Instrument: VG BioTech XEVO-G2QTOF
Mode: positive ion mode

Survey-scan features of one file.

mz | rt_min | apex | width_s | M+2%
354.840 | 12.89 | 1.3e3 | 1 | 20
213.887 | 12.90 | 9.5e2 | 2 | -
258.886 | 12.90 | 2.3e3 | 3 | -
254.915 | 12.90 | 2.3e3 | 3 | -
213.891 | 12.90 | 9.0e2 | 4 | -
282.911 | 12.91 | 2.6e3 | 4 | -
241.884 | 12.91 | 3.3e3 | 4 | 12
89.507 | 12.92 | 9.6e2 | 6 | -
110.020 | 12.93 | 2.8e3 | 7 | -
153.011 | 12.93 | 8.7e2 | 8 | -
111.984 | 12.95 | 9.5e2 | 8 | -
169.977 | 12.96 | 3.1e3 | 14 | -
154.990 | 12.98 | 3.5e3 | 14 | -
171.993 | 12.98 | 1.7e3 | 14 | -
158.961 | 13.00 | 9.5e3 | 24 | -
130.966 | 13.00 | 4.4e3 | 19 | -
128.951 | 13.01 | 3.0e3 | 23 | -
182.985 | 13.01 | 5.0e3 | 24 | -
186.956 | 13.01 | 4.0e3 | 25 | -
113.964 | 13.05 | 2.5e3 | 31 | -
199.988 | 13.07 | 1.2e3 | 14 | -
96.961 | 13.09 | 8.6e2 | 4 | -
141.959 | 13.19 | 5.2e3 | 56 | -
169.975 | 13.23 | 1.4e3 | 1 | -
135.944 | 13.66 | 8.5e2 | 1 | -
182.985 | 13.74 | 1.3e3 | 8 | -
163.940 | 13.74 | 8.5e2 | 3 | -
163.941 | 13.95 | 8.9e2 | 3 | -
135.946 | 14.04 | 1.2e3 | 21 | -
135.945 | 14.13 | 8.8e2 | 3 | -
128.950 | 14.18 | 1.1e3 | 2 | -
186.955 | 14.25 | 9.1e2 | 1 | -
182.984 | 14.27 | 8.6e2 | 2 | -
186.958 | 14.34 | 1.1e3 | 1 | -
186.957 | 14.52 | 1.2e3 | 14 | -
186.956 | 14.61 | 1.1e3 | 3 | -
186.957 | 14.68 | 1.0e3 | 6 | -
